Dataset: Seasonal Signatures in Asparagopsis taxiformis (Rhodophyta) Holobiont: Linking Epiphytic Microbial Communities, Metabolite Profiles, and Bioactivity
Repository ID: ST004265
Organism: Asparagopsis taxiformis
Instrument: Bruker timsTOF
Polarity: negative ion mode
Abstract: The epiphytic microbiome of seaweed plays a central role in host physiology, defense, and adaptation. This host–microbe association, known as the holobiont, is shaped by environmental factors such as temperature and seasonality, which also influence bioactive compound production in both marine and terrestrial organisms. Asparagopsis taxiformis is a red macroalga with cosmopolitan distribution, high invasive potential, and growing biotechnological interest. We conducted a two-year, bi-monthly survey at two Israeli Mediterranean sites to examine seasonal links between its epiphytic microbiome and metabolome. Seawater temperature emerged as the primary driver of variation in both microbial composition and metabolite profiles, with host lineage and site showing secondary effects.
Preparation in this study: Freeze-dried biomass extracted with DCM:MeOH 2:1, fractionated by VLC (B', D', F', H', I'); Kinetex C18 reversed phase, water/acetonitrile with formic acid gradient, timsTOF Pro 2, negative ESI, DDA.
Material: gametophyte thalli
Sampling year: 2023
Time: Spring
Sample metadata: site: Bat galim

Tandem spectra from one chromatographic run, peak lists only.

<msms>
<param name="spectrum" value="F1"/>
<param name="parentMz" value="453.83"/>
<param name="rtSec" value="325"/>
<masses>160.84 162.84 172.84 174.84 291.98</masses>
<heights>861 999 206 259 248</heights>
</msms>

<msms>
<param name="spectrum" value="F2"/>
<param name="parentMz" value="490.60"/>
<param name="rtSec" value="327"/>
<masses>104.64</masses>
<heights>999</heights>
</msms>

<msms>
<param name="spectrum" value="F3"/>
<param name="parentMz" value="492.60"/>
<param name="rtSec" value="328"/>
<masses>126.90 221.05 334.76</masses>
<heights>999 811 792</heights>
</msms>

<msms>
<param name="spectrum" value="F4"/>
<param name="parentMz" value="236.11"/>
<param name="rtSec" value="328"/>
<masses>177.10</masses>
<heights>999</heights>
</msms>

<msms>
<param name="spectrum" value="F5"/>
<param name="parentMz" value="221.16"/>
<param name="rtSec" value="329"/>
<masses>221.15</masses>
<heights>999</heights>
</msms>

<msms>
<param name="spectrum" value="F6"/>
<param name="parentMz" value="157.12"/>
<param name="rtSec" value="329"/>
<masses>108.00</masses>
<heights>999</heights>
</msms>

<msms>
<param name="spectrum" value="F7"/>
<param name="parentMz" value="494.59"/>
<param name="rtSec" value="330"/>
<masses>126.90</masses>
<heights>999</heights>
</msms>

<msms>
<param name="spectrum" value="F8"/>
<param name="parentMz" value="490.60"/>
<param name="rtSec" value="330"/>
<masses>126.91</masses>
<heights>999</heights>
</msms>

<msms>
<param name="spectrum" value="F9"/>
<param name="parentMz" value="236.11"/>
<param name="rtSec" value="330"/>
<masses>177.09</masses>
<heights>999</heights>
</msms>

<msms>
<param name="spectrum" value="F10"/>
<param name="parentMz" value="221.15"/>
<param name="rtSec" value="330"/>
<masses>205.12</masses>
<heights>999</heights>
</msms>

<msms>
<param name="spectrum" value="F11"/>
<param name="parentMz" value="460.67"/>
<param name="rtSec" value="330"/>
<masses>126.90</masses>
<heights>999</heights>
</msms>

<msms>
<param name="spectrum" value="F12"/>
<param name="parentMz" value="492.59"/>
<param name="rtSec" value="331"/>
<masses>126.90 334.74</masses>
<heights>981 999</heights>
</msms>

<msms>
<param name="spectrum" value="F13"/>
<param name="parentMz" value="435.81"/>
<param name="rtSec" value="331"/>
<masses>126.91 150.00 158.85 160.84 162.84</masses>
<heights>614 450 999 913 507</heights>
</msms>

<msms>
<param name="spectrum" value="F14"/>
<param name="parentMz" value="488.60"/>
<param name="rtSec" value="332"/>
<masses>126.90</masses>
<heights>999</heights>
</msms>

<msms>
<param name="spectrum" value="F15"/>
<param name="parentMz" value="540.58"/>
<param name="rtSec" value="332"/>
<masses>126.90 224.07 300.92</masses>
<heights>999 500 452</heights>
</msms>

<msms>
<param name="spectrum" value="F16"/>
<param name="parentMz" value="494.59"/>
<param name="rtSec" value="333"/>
<masses>126.90 216.89</masses>
<heights>999 215</heights>
</msms>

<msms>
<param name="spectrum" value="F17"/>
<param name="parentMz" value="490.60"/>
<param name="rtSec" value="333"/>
<masses>103.00 126.91</masses>
<heights>385 999</heights>
</msms>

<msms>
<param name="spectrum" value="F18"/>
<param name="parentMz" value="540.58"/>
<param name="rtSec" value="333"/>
<masses>126.90 298.92 300.91</masses>
<heights>999 457 294</heights>
</msms>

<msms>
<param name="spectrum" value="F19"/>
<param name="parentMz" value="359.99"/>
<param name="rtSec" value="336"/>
<masses>254.94 264.05 269.96</masses>
<heights>753 999 692</heights>
</msms>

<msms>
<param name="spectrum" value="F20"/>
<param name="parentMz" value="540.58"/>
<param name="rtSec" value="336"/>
<masses>126.91</masses>
<heights>999</heights>
</msms>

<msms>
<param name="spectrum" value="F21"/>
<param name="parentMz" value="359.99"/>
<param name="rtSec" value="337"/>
<masses>254.94 264.05 269.96</masses>
<heights>754 622 999</heights>
</msms>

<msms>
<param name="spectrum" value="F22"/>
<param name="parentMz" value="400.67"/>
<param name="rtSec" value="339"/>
<masses>294.90</masses>
<heights>999</heights>
</msms>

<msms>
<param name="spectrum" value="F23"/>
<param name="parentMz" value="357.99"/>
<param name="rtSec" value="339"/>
<masses>206.95 248.06 252.94 294.90</masses>
<heights>451 870 580 999</heights>
</msms>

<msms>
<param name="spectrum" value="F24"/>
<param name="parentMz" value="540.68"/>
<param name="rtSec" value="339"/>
<masses>126.91 196.94 219.00 298.74 300.92</masses>
<heights>999 200 326 195 331</heights>
</msms>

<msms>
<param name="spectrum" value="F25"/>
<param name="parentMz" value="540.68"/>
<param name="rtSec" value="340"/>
<masses>126.90 218.99 298.92 336.86</masses>
<heights>999 211 215 175</heights>
</msms>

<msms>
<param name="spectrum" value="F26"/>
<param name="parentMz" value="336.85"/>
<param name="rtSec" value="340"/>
<masses>152.00</masses>
<heights>999</heights>
</msms>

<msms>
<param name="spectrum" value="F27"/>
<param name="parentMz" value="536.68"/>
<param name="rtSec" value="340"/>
<masses>126.91 378.75</masses>
<heights>999 565</heights>
</msms>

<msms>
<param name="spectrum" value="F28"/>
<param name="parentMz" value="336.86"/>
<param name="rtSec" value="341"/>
<masses>126.91</masses>
<heights>999</heights>
</msms>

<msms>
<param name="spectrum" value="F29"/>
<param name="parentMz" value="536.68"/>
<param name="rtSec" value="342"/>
<masses>126.90 149.04 182.83 298.92</masses>
<heights>999 257 305 395</heights>
</msms>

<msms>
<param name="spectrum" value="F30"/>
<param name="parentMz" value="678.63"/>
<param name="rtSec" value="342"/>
<masses>126.91 250.75 261.01</masses>
<heights>999 753 610</heights>
</msms>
